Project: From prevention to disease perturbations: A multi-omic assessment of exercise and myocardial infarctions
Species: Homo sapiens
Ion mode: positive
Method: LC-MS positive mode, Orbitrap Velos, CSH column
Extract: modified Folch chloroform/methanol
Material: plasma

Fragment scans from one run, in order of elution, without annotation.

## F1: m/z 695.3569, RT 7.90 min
m/e	RA
184.0336	100
185.1605	7
272.2943	5
291.1651	4
295.0554	4
307.2536	20
325.2471	4
336.7522	4
439.3430	4
480.8795	4
483.3682	4
497.5398	4
524.4047	6
532.5198	4
533.5035	5
544.6248	4
555.1954	6
591.0252	6
592.1676	5
597.9180	4
607.4903	4
610.3501	11
613.5630	5
616.3498	5
632.3294	8
634.3343	8
635.4410	10
636.5045	5
637.3683	12
639.3806	68
656.4828	6
657.1790	5
659.4349	6
676.4948	11
677.4724	45
678.5807	55

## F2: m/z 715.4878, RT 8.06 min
m/e	RA
104.1070	15
136.1405	5
137.1042	6
184.0731	32
197.9659	6
232.7750	7
264.9695	7
284.2623	7
391.7390	6
435.6601	6
473.2654	10
474.2654	9
484.1042	7
653.7952	6
655.4233	10
658.2827	100
710.5456	6

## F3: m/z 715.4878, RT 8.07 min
m/e	RA
184.1506	7
267.2739	5
283.1514	7
377.0906	4
385.1179	5
437.2471	5
455.4264	6
527.3506	12
532.3936	26
533.3228	23
545.3265	7
570.4860	6
573.2522	4
595.5156	13
605.3385	4
611.1658	7
612.2707	10
613.2345	5
614.4780	6
617.6108	10
630.1151	9
639.3512	29
652.3512	6
655.4130	42
656.2981	10
657.5955	83
658.3232	100
659.2684	28
673.2183	8
674.0853	5
679.1993	24
691.7149	5
694.3806	5
695.7191	4
697.4239	31
698.5519	51

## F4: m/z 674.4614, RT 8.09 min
m/e	RA
379.1680	2
489.1835	3
504.4618	1
527.2661	8
545.2405	87
583.4053	17
589.4056	2
601.2173	100
602.1067	5
614.2914	2
615.4894	2
639.4232	27
655.3408	1
656.8144	24
657.4310	48
658.2574	2

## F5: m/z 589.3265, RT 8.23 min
m/e	RA
307.2703	3
311.1888	3
333.2913	4
337.1847	5
355.0388	4
370.1680	7
371.1696	3
397.1030	3
425.1856	3
426.3334	4
437.1459	3
447.3357	3
455.1292	3
459.2202	5
469.4971	4
485.4159	11
486.2831	3
504.3529	89
505.2168	3
507.1416	7
510.8937	3
514.2968	7
528.2436	19
529.2252	22
530.3297	35
531.3160	70
532.3066	9
542.1727	4
545.0535	12
552.6228	4
553.4631	18
557.3944	4
570.5739	35
571.4128	100
572.4943	21
580.1982	3

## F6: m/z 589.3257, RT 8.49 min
m/e	RA
220.9595	6
257.3164	7
270.3154	11
309.3264	7
317.1167	6
395.0136	6
412.8993	5
415.4379	9
431.3572	5
433.3395	6
442.3014	6
451.4326	5
457.3235	5
459.3812	5
461.4125	8
481.1864	6
489.4037	8
490.9245	6
503.4370	12
504.3696	28
507.2393	7
525.2740	6
528.4934	8
529.3162	32
530.4086	45
531.2936	63
532.2596	5
545.2524	9
547.3768	7
551.0394	8
551.9476	5
553.3800	39
570.3854	29
571.4105	100
572.4517	25
580.6893	8

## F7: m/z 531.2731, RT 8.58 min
m/e	RA
111.0451	2
117.1290	2
119.0119	42
132.9849	40
151.0099	3
157.0379	4
159.1222	2
171.1144	2
177.1565	2
187.1462	2
199.0589	4
205.1669	2
211.1678	2
217.0282	5
220.1266	3
235.1122	75
237.0782	13
243.0465	35
245.1017	3
247.0837	4
253.1969	2
261.0689	13
277.0812	4
279.1237	16
295.1224	3
307.0214	65
395.1509	3
397.1843	52
411.1467	100
471.2323	58
472.2751	22
494.4251	1
495.4120	6
512.6694	4
513.3060	10
514.1975	2

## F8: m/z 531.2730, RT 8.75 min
m/e	RA
119.0780	54
133.0214	52
151.0446	5
157.0897	3
171.1258	4
187.1898	3
199.1362	5
217.1241	9
235.0706	59
237.1315	16
243.0571	43
245.1592	3
247.1259	6
253.2102	3
261.0858	13
277.1285	6
279.0859	21
307.0760	82
319.3622	3
351.1897	2
367.3559	3
377.2834	4
379.3521	3
395.2636	3
397.2006	50
411.1449	100
433.2519	4
449.0594	4
457.2091	2
471.2339	18
472.3027	8
473.1647	5
494.6668	3
495.4049	11
512.5757	8
513.4336	30

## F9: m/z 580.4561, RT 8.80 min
m/e	RA
209.0908	1
256.2797	1
265.0976	7
301.1244	4
302.1359	2
304.2436	2
321.1752	100
321.7921	4
377.3661	2
391.2856	1
398.2608	2
459.1260	1
520.1906	2
543.4976	1
544.4510	1
561.4863	10
562.4940	8
571.1839	20
571.9225	5

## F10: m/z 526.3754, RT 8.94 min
m/e	RA
184.2027	30
185.0943	9
186.1055	2
507.4504	100
508.2264	24

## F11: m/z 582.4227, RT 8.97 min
m/e	RA
104.1068	60
168.8408	4
184.0733	100
194.9769	4
201.0635	5
206.9925	5
232.0006	5
235.9662	7
261.2672	5
283.2627	13
284.9147	4
291.7362	5
298.0115	5
321.2049	34
322.2085	51
331.7181	5
352.4069	5
477.4462	5
506.3571	14
524.3716	83
526.2625	13
526.4978	5
552.5253	5

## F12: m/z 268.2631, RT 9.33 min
m/e	RA
86.0881	36
88.0944	1
95.0948	1
100.0976	100
148.1080	2
178.1764	1
208.1701	1
209.1238	1
241.0393	1
249.2403	1
250.2458	4

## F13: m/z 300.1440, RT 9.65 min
m/e	RA
72.9538	4
74.0277	2
97.1013	6
126.0982	2
157.1319	1
163.1631	2
164.1063	1
164.8696	2
167.9439	3
169.1906	1
179.9555	3
181.0038	1
186.9751	3
197.0352	4
199.1035	2
202.2265	3
209.1080	3
212.2484	1
218.1013	1
225.1279	5
226.0522	2
240.0764	15
240.8702	7
242.0209	5
245.1305	1
252.0211	3
258.1022	5
260.0566	2
265.1099	4
267.1932	4
268.2195	2
270.2348	7
271.3196	17
281.1777	4
282.2128	100
283.2286	22

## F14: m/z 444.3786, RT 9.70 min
m/e	RA
128.9528	23
145.1034	16
185.1532	100
188.9869	13
222.0652	12
251.2853	14
285.2922	14
295.3557	14
300.1425	37
305.3751	13
324.3283	24
325.3322	35
360.2573	16
366.8136	12

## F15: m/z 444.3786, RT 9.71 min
m/e	RA
185.0942	93
193.8236	19
253.1461	11
270.3179	21
283.1975	16
288.2061	15
293.1937	16
298.7009	12
300.0480	20
301.0297	12
302.3084	15
304.3409	21
311.3873	14
313.9436	16
324.3650	57
325.2685	33
332.1867	21
340.1897	21
343.0601	15
359.0884	55
359.9548	25
361.9261	18
363.2657	29
383.9050	67
385.2451	22
386.0149	49
388.3893	21
398.3554	13
400.3705	17
403.0436	25
408.3497	24
408.9593	18
416.2848	57
426.1180	100
427.3476	69
434.7924	20

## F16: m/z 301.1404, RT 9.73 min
m/e	RA
245.0781	1
301.1415	100

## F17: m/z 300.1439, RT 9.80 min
m/e	RA
114.0734	2
159.1672	1
168.0280	2
185.1881	1
196.1528	1
199.0822	2
199.9327	2
214.2592	1
218.9485	1
226.2740	3
237.2718	1
240.1998	6
245.1744	2
254.2365	7
281.2981	2
282.2777	100
283.1785	22

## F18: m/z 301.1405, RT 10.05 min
m/e	RA
97.0254	6
108.0899	7
109.1227	4
129.1230	6
137.1511	5
138.1429	5
145.1484	5
146.9314	5
164.1988	5
169.0496	10
171.1325	13
172.9512	4
183.0911	6
189.0424	27
203.0979	8
219.2591	7
239.2179	5
240.2028	59
241.0107	48
243.0683	7
244.2537	19
245.1462	100
255.2566	10
257.9976	7
259.1783	47
265.1588	19
268.3291	31
269.8716	5
271.2367	20
272.2578	73
280.8678	16
283.2951	79
284.2108	8

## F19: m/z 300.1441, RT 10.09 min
m/e	RA
106.1073	3
125.1051	2
130.0998	3
132.0999	3
168.0473	6
169.1974	6
171.1414	3
188.1123	3
194.1938	3
194.8678	8
197.2176	5
199.0970	19
200.1765	2
214.9649	11
216.0855	5
219.9844	2
226.1870	16
228.1487	14
237.0550	6
240.0349	18
241.1297	6
242.1703	22
245.0665	2
254.2135	21
255.9874	12
258.9892	21
265.1687	3
266.1750	4
268.1867	45
282.1453	100
283.1435	16
285.6972	5

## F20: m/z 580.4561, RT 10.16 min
m/e	RA
165.0191	1
175.0880	1
193.1110	2
209.0912	2
221.0758	6
237.1304	33
256.3118	2
265.0985	100
270.2814	2
286.2588	2
302.1616	1
304.2704	7
321.1808	18
398.2606	2
522.5200	1
523.4030	3
524.4202	21
544.4608	2
561.5391	8
562.4890	13
563.4157	1
571.3104	2

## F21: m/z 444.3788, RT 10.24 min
m/e	RA
157.0673	3
185.0756	100
260.3230	3
262.9132	2
271.2968	5
283.3250	1
304.2967	1
310.7947	2
316.3273	2
324.2978	10
325.2697	7
329.2458	2
331.1884	3
341.1616	3
342.3511	3
345.1998	2
347.2294	2
358.9914	7
359.8028	2
363.0300	4
369.1144	1
386.0448	5
386.7231	1
394.2734	1
399.1838	2
400.1690	2
400.9041	2
403.8744	2
408.2464	3
409.1602	3
410.4042	1
412.3694	1
416.1876	2
425.4396	1
426.4163	14
427.4299	10

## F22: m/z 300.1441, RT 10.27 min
m/e	RA
100.0707	1
159.9858	3
175.0911	1
187.9990	1
199.0931	3
200.1673	5
222.9945	3
225.1711	1
238.1614	4
240.0313	12
241.1797	2
242.0492	5
243.1833	1
245.0034	5
247.1656	3
253.2683	4
254.8838	6
256.1243	10
257.1745	7
258.2176	3
259.1204	3
264.1382	4
265.1837	3
266.1350	2
268.2573	7
271.3108	19
272.9764	2
281.0829	9
282.2472	100
283.1406	22
284.8788	3

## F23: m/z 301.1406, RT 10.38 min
m/e	RA
118.1094	5
139.1024	12
147.0605	5
169.0495	10
171.0435	12
173.1123	11
177.0737	24
180.8825	9
183.1311	5
185.0118	9
187.1901	14
189.0977	8
199.1751	20
203.2445	6
205.0107	9
211.2489	6
215.8452	5
223.0058	7
229.1779	6
237.1403	6
239.2488	16
241.1093	67
243.0834	30
245.1996	48
246.8673	10
259.1486	9
269.3082	9
280.9706	7
283.1932	100
284.1168	9

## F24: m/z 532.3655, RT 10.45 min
m/e	RA
264.9798	9
273.0755	9
279.2741	11
280.1610	7
295.1442	6
305.3092	15
361.2427	9
371.3532	10
375.3982	12
384.3473	7
387.3782	11
389.4229	11
391.0427	7
396.3137	17
397.2793	18
398.3820	9
403.3546	8
415.1194	20
417.3951	15
419.4083	11
433.2326	14
446.7719	7
447.5315	16
449.8695	8
471.9041	13
473.2353	10
474.0090	19
474.8711	7
476.3998	11
478.4010	8
486.4863	47
495.4734	54
496.4379	30
513.4560	100
514.4249	93
515.3454	42

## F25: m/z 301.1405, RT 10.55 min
m/e	RA
91.1034	2
111.1062	4
169.0502	4
170.8203	6
173.1167	3
183.0760	5
199.0647	3
213.2237	5
215.1188	5
216.0700	3
217.2510	6
227.1517	7
231.1588	3
239.2068	4
241.1957	14
242.1668	8
242.9588	12
245.0399	31
247.1000	8
257.0777	2
258.2632	3
258.9417	8
259.9576	10
264.2477	3
266.1200	3
282.1740	100
283.2036	96
284.1432	12

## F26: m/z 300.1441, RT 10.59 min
m/e	RA
80.9988	2
151.1883	2
159.1838	2
163.9491	2
165.2143	2
168.1685	2
181.1651	1
186.9971	1
199.0589	4
240.0190	4
241.0687	2
242.2491	3
245.1032	1
246.2513	1
254.1777	3
255.0906	1
255.8860	2
258.0343	3
259.0924	2
264.2307	1
268.2388	100
273.8681	2
282.2542	70
283.2126	12
283.8993	2

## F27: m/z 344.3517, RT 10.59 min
m/e	RA
106.0863	1
116.0704	2
134.0811	32
284.2945	3
326.3414	1
344.3470	100

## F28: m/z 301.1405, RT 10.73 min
m/e	RA
132.9955	5
137.1000	2
157.0181	2
164.9717	3
168.1008	2
169.1860	2
171.0949	7
179.1056	3
193.1440	3
197.0721	2
199.1541	2
212.8853	5
215.2448	2
221.2781	2
229.1016	3
231.0421	2
238.0917	2
241.2205	9
242.9758	6
244.1469	2
245.1609	18
254.2748	2
255.2897	2
258.1604	3
259.0587	4
259.9490	4
265.0082	3
268.2778	100
269.3065	16
273.3062	14
282.2814	13
283.1837	28
284.1378	9

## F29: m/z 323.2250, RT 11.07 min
m/e	RA
97.1275	13
121.1647	5
141.1122	4
149.1909	11
152.9238	5
171.0695	10
175.2197	6
176.1936	5
179.9774	9
185.0107	6
195.0165	6
197.2287	8
208.2000	5
209.1617	5
211.2359	9
213.2156	5
223.2144	10
225.1682	8
227.2214	9
235.2118	8
239.0115	5
245.2190	7
263.1651	24
264.9799	41
266.2664	9
267.2812	4
273.1848	5
281.1171	11
281.9649	17
287.2871	19
287.8884	5
291.2082	13
295.0023	14
304.3467	22
305.3008	100
306.2550	23

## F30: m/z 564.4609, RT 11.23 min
m/e	RA
265.1449	3
270.2871	100
271.3105	6
277.2315	1
321.2003	21
322.2266	2
479.1559	3
483.2405	1
504.1265	3
505.1972	2
506.4061	5
507.4087	2
527.5021	2
528.2858	2
545.3823	4
546.4797	53
547.3652	19

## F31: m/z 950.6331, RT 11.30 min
m/e	RA
259.1230	1
599.4329	3
655.6180	3
691.4421	7
709.4368	32
747.5500	20
765.3915	89
766.4564	2
785.5943	4
803.5311	37
819.9174	3
821.4316	100
822.0660	3
825.1721	1
841.7076	8
859.6368	15
865.4160	2
877.0158	1
877.6581	8
878.3589	1
890.6651	1
892.6945	2
893.4534	1
897.6895	9
915.6214	10
932.7258	10
933.7916	4

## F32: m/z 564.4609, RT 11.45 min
m/e	RA
265.2315	1
270.2501	69
271.2831	2
288.3054	1
321.1705	14
382.2692	1
479.2592	2
504.5736	1
505.4764	1
506.4130	3
527.7730	1
545.6888	2
546.4598	30
547.3488	12
564.4597	100

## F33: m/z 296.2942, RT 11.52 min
m/e	RA
71.1037	3
86.0885	44
100.0534	100
252.1550	2
264.3207	3
268.2415	2
278.2549	10
279.2749	3

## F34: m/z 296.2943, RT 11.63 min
m/e	RA
100.0609	100
111.1526	2
124.1470	4
199.1560	2
222.1500	4
238.2264	2
251.9355	3
261.2634	2
264.3204	6
265.2459	2
278.2597	20
279.3077	14

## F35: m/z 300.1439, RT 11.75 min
m/e	RA
86.1214	9
90.1251	3
106.1031	7
155.1036	23
156.8589	11
159.9464	3
168.1704	19
182.2342	5
191.8507	9
199.2064	28
200.1655	7
201.0190	6
212.9815	6
215.1950	8
220.1411	7
225.1036	9
240.0324	44
240.8708	17
242.1595	5
252.2535	10
254.2215	51
258.0515	23
259.0167	28
264.1661	9
265.3101	14
281.3299	20
282.2460	100
283.2531	89
284.1754	12
291.3324	10

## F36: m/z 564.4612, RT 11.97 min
m/e	RA
265.1935	1
270.3037	58
271.3014	1
288.3151	1
321.2307	12
382.2553	1
546.4581	22
547.4128	1
564.4542	100

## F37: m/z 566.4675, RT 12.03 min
m/e	RA
270.2796	55
271.2827	59
272.2861	6
321.2067	13
322.2100	17
323.2128	3
547.4569	15
548.4600	4
564.4464	2
566.4691	100

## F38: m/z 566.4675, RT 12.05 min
m/e	RA
321.3595	27
322.3156	34
547.5097	100
548.4794	13

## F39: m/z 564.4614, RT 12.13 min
m/e	RA
265.1428	1
270.2992	62
321.2127	14
382.3057	1
546.4766	24
547.4128	1
564.4694	100

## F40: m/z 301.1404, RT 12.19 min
m/e	RA
125.1299	8
155.2003	7
165.2099	5
166.9824	5
171.0340	36
173.1797	26
183.0518	10
187.1804	12
188.8607	13
200.0938	8
203.1767	10
209.2066	7
212.1054	5
213.1696	11
215.2317	21
226.1339	6
231.2644	8
240.2720	29
240.9236	38
245.1481	70
255.1905	16
257.2153	10
259.1907	18
260.0393	20
268.2782	7
272.1081	15
283.1830	100
284.2175	7
286.3396	6
